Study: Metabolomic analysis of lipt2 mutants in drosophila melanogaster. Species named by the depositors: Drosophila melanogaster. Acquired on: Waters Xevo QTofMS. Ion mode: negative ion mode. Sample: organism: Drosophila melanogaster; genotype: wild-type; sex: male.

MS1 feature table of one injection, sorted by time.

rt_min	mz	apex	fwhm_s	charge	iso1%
14.58	410.291	7.8e2	4	1	28
14.58	239.062	5.2e1	3	-	-
14.58	98.937	2.2e1	6	-	-
14.58	653.308	1.7e1	4	-	-
14.59	339.204	7.1e1	4	-	-
14.59	230.869	3.2e1	10	-	-
14.59	552.326	3.0e1	4	-	-
14.60	597.306	1.9e2	4	-	-
14.61	283.259	4.6e1	4	-	-
14.61	381.229	3.1e1	3	-	-
14.61	239.200	3.0e1	3	-	-
14.61	142.019	2.1e1	10	-	-
14.62	522.285	3.9e1	4	-	-
14.64	227.201	1.2e3	4	1	17
14.64	102.930	2.2e1	8	-	-
14.65	227.200	1.3e3	8	1	16
14.65	277.217	3.8e2	3	-	-
14.65	297.238	2.2e1	9	-	-
14.65	578.344	2.1e1	4	-	-
14.66	476.279	1.4e2	4	-	-
14.67	253.217	1.0e3	3	1	20
14.67	429.331	2.8e1	6	-	-
14.68	307.228	4.6e2	3	1	23
14.68	241.218	1.4e2	7	-	-
14.68	255.231	8.3e1	6	-	-
14.68	182.988	2.0e1	5	-	-
14.69	241.215	1.9e2	6	-	-
14.69	599.321	1.7e1	4	-	-
14.71	453.282	1.1e2	4	-	-
14.72	279.526	3.2e2	3	-	-
14.72	559.477	1.5e2	4	-	-
14.74	478.296	1.8e2	4	-	-
14.75	324.219	2.7e1	4	-	-
14.75	367.248	1.9e1	13	-	-
14.75	313.216	1.6e1	6	-	-
14.76	511.474	5.8e2	2	-	-
14.76	301.237	2.2e2	3	1	20
14.76	101.934	2.0e2	4	-	-
14.76	337.234	8.3e1	3	-	-
14.76	587.508	6.0e1	3	-	-
14.76	102.933	5.2e1	8	-	-
14.78	255.234	1.0e4	3	1	19
14.78	537.492	2.0e2	2	-	-
14.78	403.264	3.3e1	6	-	-
14.79	281.248	3.0e3	3	1	21
14.79	611.528	2.1e1	2	-	-
14.81	269.248	3.4e2	4	-	-
14.81	280.242	3.3e1	6	-	-
14.82	377.269	4.6e1	11	-	-
14.82	392.288	2.1e1	6	-	-
14.85	377.275	4.7e1	8	-	-
14.85	654.402	2.7e1	4	-	-
14.87	100.933	1.4e3	4	-	-
14.87	567.537	8.1e2	2	-	-
14.87	319.240	8.6e1	4	-	-
14.87	230.868	8.0e1	4	-	-
14.87	330.274	6.7e1	3	-	-
14.87	679.403	2.6e1	5	-	-
14.87	368.249	1.7e1	6	-	-
14.88	283.264	1.1e4	3	1	20
14.88	351.253	1.2e2	4	-	-
14.88	403.265	8.3e1	2	-	-
14.88	98.938	8.1e1	6	-	-
14.88	495.301	7.1e1	3	-	-
14.88	132.944	6.8e1	5	-	-
14.89	591.279	6.9e1	7	-	-
14.89	775.532	4.3e1	5	-	-
14.89	248.978	3.3e1	14	-	-
14.89	282.260	1.7e1	4	-	-
14.92	801.537	7.0e2	3	-	-
14.92	459.328	5.3e2	3	-	-
14.92	787.522	4.6e2	4	1	45
14.92	873.470	1.0e2	3	-	-
14.92	777.493	6.7e1	4	-	-
14.93	505.339	9.8e1	3	1	29
14.93	539.433	9.0e1	3	-	-
14.93	495.315	5.6e1	5	-	-
14.93	804.533	3.5e1	5	-	-
14.93	496.312	2.2e1	3	-	-
14.94	778.470	2.7e2	3	1	58
14.94	827.567	2.9e1	3	-	-
14.94	227.203	1.8e1	13	-	-
14.96	405.304	2.7e1	5	-	-
14.97	855.511	8.9e1	4	1	64
14.99	855.500	1.1e2	6	1	53
14.99	312.297	5.4e1	3	-	-
14.99	704.453	2.0e1	3	-	-
14.99	692.465	1.7e1	4	-	-
15.00	805.498	2.6e2	6	-	-
15.00	780.487	2.6e2	4	-	-
15.00	779.500	8.2e1	3	-	-
15.00	807.512	5.1e1	2	-	-
15.00	202.858	2.6e1	6	-	-
15.01	803.552	4.6e2	4	1	52
15.01	789.534	4.0e2	6	1	43
15.01	230.867	2.0e2	3	-	-
15.01	717.472	1.5e2	4	1	41
15.01	875.483	1.4e2	3	1	61
15.01	199.167	3.7e1	9	-	-
15.03	831.504	2.5e2	3	-	-
15.03	756.485	4.4e1	3	-	-
15.04	744.491	1.1e2	2	-	-
15.04	459.332	8.4e1	7	-	-
15.04	403.339	4.2e1	2	-	-
15.06	857.519	2.2e2	5	1	50
15.06	134.894	9.5e1	10	1	15
15.06	844.420	1.8e1	4	-	-
15.07	769.504	2.5e2	4	-	-
15.07	782.498	1.7e2	4	1	48
15.07	869.428	3.3e1	4	-	-
15.08	771.507	4.2e1	4	-	-
15.09	591.278	2.7e2	4	1	41
15.09	807.501	1.6e2	4	1	48
15.10	719.490	1.9e2	3	-	-
15.10	732.484	3.7e1	3	-	-
15.11	833.521	3.4e2	3	1	44
15.11	758.501	1.5e2	4	1	47
15.11	228.871	3.2e1	12	-	-
15.13	232.865	2.6e1	6	-	-
15.14	339.327	6.7e1	5	-	-
15.14	198.862	3.0e1	11	-	-
15.15	200.858	3.5e2	12	1	19
15.15	230.869	3.0e2	11	-	-
15.15	161.913	1.0e2	10	-	-
15.15	231.869	8.5e1	13	-	-
15.16	745.505	7.2e2	5	1	44
15.16	859.538	2.4e2	4	1	49
15.16	522.327	9.4e1	4	-	-
15.17	100.933	1.9e3	4	1	13
15.17	130.943	1.5e3	5	1	13
15.17	771.521	9.8e2	3	-	-
15.17	495.303	2.9e2	2	-	-
15.17	784.516	2.1e2	4	1	50
15.17	497.306	1.4e2	3	-	-
15.17	773.524	1.2e2	3	-	-
15.17	61.986	2.3e1	3	-	-
15.17	449.315	2.2e1	6	-	-
15.17	116.925	1.9e1	2	-	-
15.18	459.325	3.2e2	5	1	36
15.18	98.939	1.1e2	6	-	-
15.18	128.949	1.1e2	4	-	-
15.18	199.169	1.1e2	4	-	-
15.18	89.023	6.1e1	8	-	-
15.18	699.471	5.9e1	4	-	-
15.18	515.394	5.5e1	4	-	-
15.18	451.355	5.0e1	6	-	-
15.18	284.267	4.4e1	18	-	-
15.18	126.935	1.6e1	6	-	-
15.20	493.358	4.0e2	6	1	39
15.20	466.370	6.1e1	4	-	-
15.22	281.245	2.9e1	11	-	-
15.23	280.234	2.0e1	11	-	-
15.24	760.518	5.3e1	5	-	-
15.24	835.538	5.2e1	3	-	-
15.25	747.521	7.5e1	5	-	-
15.27	861.558	4.5e1	4	-	-
15.27	132.948	1.6e1	8	-	-
15.28	786.533	2.0e2	4	1	42
15.28	98.936	2.1e1	6	-	-
15.29	480.371	1.9e1	6	-	-
15.30	772.514	2.0e1	5	-	-
15.32	505.338	2.3e1	10	-	-
15.34	281.253	3.2e1	10	-	-
15.35	367.357	7.5e1	3	1	18
15.35	256.235	2.7e1	8	-	-
15.35	142.017	2.6e1	13	-	-
15.35	798.536	1.9e1	6	-	-
15.36	660.461	1.0e2	4	-	-
15.36	507.351	6.0e1	3	-	-
15.36	661.476	4.4e1	5	-	-
15.36	279.235	4.1e1	10	-	-
15.36	699.484	3.3e1	9	-	-
15.36	99.008	1.6e1	22	-	-
15.37	748.515	1.1e2	5	-	-
15.37	762.534	1.1e2	3	1	49
15.38	736.497	1.1e2	3	1	58
15.38	491.359	2.4e1	9	-	-
15.38	838.561	2.4e1	3	-	-
15.39	529.411	4.4e1	4	-	-
15.39	530.419	2.8e1	3	-	-
15.41	686.479	4.0e2	4	1	42
15.41	774.533	2.4e2	3	1	56
15.41	788.546	2.3e2	5	1	61
15.43	790.572	3.3e1	5	-	-
15.44	555.427	2.4e1	5	-	-
15.48	712.494	6.9e2	4	1	48
15.48	814.565	2.4e2	4	1	50
15.48	800.548	2.1e2	4	1	53
15.48	882.545	2.4e1	6	-	-
15.49	868.542	2.5e1	3	1	36
15.50	281.248	2.0e1	8	-	-
15.53	738.510	9.1e2	4	1	44
15.53	840.579	2.2e2	4	1	54
15.55	826.564	2.0e2	4	1	39
15.56	806.501	2.5e1	6	-	-
15.58	523.435	3.2e2	4	1	35
15.58	499.396	5.1e1	4	-	-
15.58	101.930	3.2e1	6	-	-
15.59	100.933	2.6e2	4	-	-
15.59	130.943	2.1e2	4	1	17
15.59	509.423	1.5e2	3	-	-
15.59	89.024	3.8e1	13	-	-
15.59	99.005	2.5e1	6	-	-
15.62	688.494	3.6e2	3	-	-
15.62	776.554	1.5e2	5	-	-
15.63	790.562	1.5e2	3	1	45
15.63	777.542	5.8e1	6	-	-
15.63	792.584	2.1e1	6	-	-
15.64	557.441	2.8e1	4	-	-
15.65	281.256	1.9e1	6	-	-
15.67	571.458	4.1e1	5	-	-
15.69	714.511	4.8e2	6	1	45
15.70	816.578	1.8e2	6	1	46
15.70	802.562	1.6e2	6	-	-
15.70	597.476	4.7e1	2	-	-
15.70	804.567	2.6e1	6	-	-
15.71	199.171	2.9e1	8	-	-
15.71	128.003	1.6e1	9	-	-
15.74	740.524	6.8e2	3	1	42
15.74	842.590	1.1e2	3	-	-
15.74	808.517	3.5e1	6	-	-
15.74	623.485	2.9e1	4	-	-
15.74	142.022	2.1e1	5	-	-
15.74	609.471	2.1e1	4	-	-
15.76	828.574	9.9e1	5	1	59
15.81	256.239	2.2e1	6	-	-
15.83	459.326	3.6e1	6	-	-
15.83	284.271	3.3e1	12	-	-
15.84	697.518	4.2e1	8	-	-
15.84	281.246	3.0e1	15	-	-
15.84	800.579	1.9e1	4	-	-
15.86	199.168	4.0e1	15	-	-
15.86	698.526	3.1e1	7	-	-
15.86	256.235	2.7e1	11	-	-
15.86	223.021	1.8e1	24	-	-
15.87	248.960	2.2e1	14	-	-
15.88	131.944	2.2e1	10	-	-
15.90	89.024	3.4e1	36	-	-
15.94	818.594	4.5e1	4	-	-
15.94	784.517	2.7e1	5	-	-
15.95	716.521	1.2e2	4	1	37
15.95	804.572	4.3e1	5	-	-
15.98	197.005	1.7e1	9	-	-
15.99	742.544	1.6e2	5	1	42
15.99	831.604	1.8e1	6	-	-
16.01	810.527	2.1e1	5	-	-
16.04	625.503	2.9e1	5	-	-
16.04	128.006	2.0e1	14	-	-
16.04	113.988	1.6e1	25	-	-
16.05	711.528	3.8e1	5	-	-
16.06	91.004	2.0e1	35	-	-
16.07	459.326	3.7e1	11	-	-
16.07	256.236	2.8e1	6	-	-
16.09	279.232	6.9e1	24	-	-
16.13	180.971	2.3e1	15	-	-
16.13	637.506	2.3e1	6	1	61
16.15	101.934	3.2e1	38	-	-
16.21	284.269	4.5e1	12	-	-
16.21	280.235	1.9e1	13	-	-
16.22	663.514	1.6e1	4	-	-
16.23	128.003	1.9e1	6	-	-
16.25	112.985	3.7e2	71	-	-
16.26	256.241	3.7e1	6	-	-
16.26	697.553	2.2e1	8	-	-
16.27	223.020	1.7e1	6	-	-
16.28	99.006	2.9e1	34	-	-
16.29	279.232	7.0e1	8	-	-
16.29	316.951	1.9e1	22	-	-
16.30	255.235	1.5e2	7	1	21
16.34	728.565	3.3e1	6	-	-
16.34	128.006	1.9e1	6	-	-
16.35	248.962	3.1e1	3	-	-
16.36	281.249	4.3e1	28	-	-
16.36	99.006	2.9e1	34	-	-
16.36	180.970	2.3e1	6	-	-
16.39	279.235	6.5e1	5	-	-
16.41	234.984	2.1e1	13	-	-
16.41	102.931	1.7e1	8	-	-
16.41	262.975	1.6e1	13	-	-
16.43	279.231	7.4e1	11	1	29
16.46	527.451	7.1e1	6	1	45
16.48	142.021	3.5e1	19	-	-
16.49	283.264	2.3e2	41	-	-
16.50	459.324	2.4e1	6	-	-
16.54	248.970	4.3e1	7	-	-
16.55	279.235	6.6e1	9	-	-
16.55	128.945	2.4e1	11	-	-
16.57	99.005	2.7e1	3	-	-
16.57	128.004	1.8e1	6	-	-
16.57	262.970	1.7e1	5	-	-
16.57	234.982	1.6e1	8	-	-
16.58	281.246	4.5e1	11	-	-
16.60	248.964	2.9e1	6	-	-
16.61	256.234	3.1e1	8	-	-
16.61	113.992	2.1e1	5	-	-
16.62	284.268	5.4e1	22	-	-
16.62	199.171	5.3e1	16	-	-
16.63	99.007	2.6e1	6	-	-
16.63	180.972	1.8e1	8	-	-
16.67	180.981	1.6e1	4	-	-
16.68	102.956	2.0e1	3	-	-
16.68	344.983	1.9e1	8	-	-
16.69	100.933	5.3e2	3	1	14
16.69	130.943	4.5e2	39	1	15
16.69	119.035	3.9e1	16	-	-
16.69	98.939	3.1e1	4	-	-
16.70	141.015	4.2e3	4	-	-
16.70	127.000	1.5e3	4	-	-
16.70	305.023	3.7e2	3	1	8
16.70	223.019	3.7e2	4	-	-
16.70	59.014	3.6e2	6	1	4
16.70	141.225	3.2e2	2	-	-
16.70	142.021	2.3e2	4	-	-
16.70	291.008	2.1e2	3	-	-
16.70	387.028	1.9e2	4	-	-
16.70	209.004	1.9e2	4	-	-
16.70	373.012	1.7e2	3	-	-
16.70	469.031	9.4e1	4	-	-
16.70	359.001	7.9e1	4	1	15
16.70	143.025	6.6e1	4	-	-
16.70	194.989	4.4e1	5	-	-
16.70	125.043	4.1e1	3	-	-
16.70	523.000	3.5e1	4	-	-
16.70	116.973	2.2e1	6	-	-
16.71	320.998	6.5e1	3	-	-
16.71	567.009	3.5e1	3	-	-
16.72	156.990	2.9e2	4	-	-
16.72	142.976	9.5e1	3	-	-
16.74	158.994	2.4e1	5	-	-
16.76	201.024	1.2e2	4	1	21
16.76	299.006	5.8e1	6	-	-
16.76	187.008	4.7e1	4	-	-
16.77	206.981	2.2e1	3	-	-
16.77	344.997	1.7e1	5	-	-
16.78	217.003	1.5e3	4	1	7
16.78	202.987	7.4e2	5	1	8
16.78	374.993	2.5e2	3	-	-
16.78	360.978	2.0e2	3	-	-
16.78	188.971	1.8e2	6	1	6
16.78	389.968	4.9e1	7	-	-
16.78	504.946	2.2e1	3	-	-
16.79	346.965	7.7e1	4	-	-
16.79	284.989	3.7e1	8	-	-
16.84	231.978	2.7e2	6	1	15
16.84	217.962	1.4e2	5	-	-
16.84	173.971	6.5e1	6	-	-
16.90	226.951	7.2e1	6	-	-
16.90	212.935	3.8e1	6	-	-
16.90	154.932	2.2e1	9	-	-
16.90	124.960	2.0e1	9	-	-
16.91	240.970	3.3e2	8	1	7
16.91	182.963	1.4e2	8	-	-
16.91	244.964	1.2e2	9	-	-
16.91	184.961	7.8e1	8	-	-
16.91	168.946	6.1e1	6	-	-
16.91	186.959	5.4e1	9	-	-
16.91	228.954	5.2e1	6	-	-
16.91	170.947	3.3e1	6	-	-
16.91	172.943	3.0e1	6	-	-
16.91	214.934	1.9e1	9	-	-
16.91	216.932	1.9e1	6	-	-
16.92	226.954	7.1e1	10	-	-
16.92	212.939	3.3e1	8	-	-
16.92	110.944	1.9e1	4	-	-
16.97	156.994	3.2e1	4	-	-
16.97	119.036	1.7e1	15	-	-
16.99	188.967	2.7e1	7	-	-
17.03	156.990	2.7e1	6	-	-
17.07	188.972	2.0e1	11	-	-
17.10	127.002	5.8e1	9	-	-
17.10	242.964	2.4e1	5	-	-
17.11	112.985	3.4e1	48	-	-
17.25	202.987	4.4e1	32	-	-
17.28	127.001	5.5e1	79	-	-
17.31	242.966	1.8e1	11	-	-
17.46	240.967	1.8e1	12	-	-
17.48	156.991	3.1e1	24	-	-
17.49	202.990	3.7e1	13	-	-
17.53	188.973	2.3e1	2	-	-
17.59	240.972	1.8e1	7	-	-
17.69	156.991	2.4e1	11	-	-
17.83	172.832	1.9e1	4	-	-
17.87	142.974	2.2e1	5	-	-
17.88	217.002	5.8e1	6	-	-
18.04	217.003	8.1e1	39	-	-
18.07	240.974	1.6e1	4	-	-
18.08	202.986	3.7e1	36	-	-
18.17	156.991	4.7e1	48	-	-
18.21	112.987	2.0e1	18	-	-
18.25	142.976	1.9e1	6	-	-
18.39	202.990	3.4e1	11	-	-
18.51	142.975	1.6e1	10	-	-
18.52	217.005	8.8e1	106	-	-
18.61	202.990	3.4e1	23	1	12
18.63	202.987	3.1e1	13	-	-
18.67	142.978	1.8e1	18	-	-
18.78	112.988	2.0e1	20	-	-
18.82	217.007	8.1e1	7	-	-
18.96	112.986	2.2e1	27	-	-
18.99	202.992	3.0e1	10	-	-
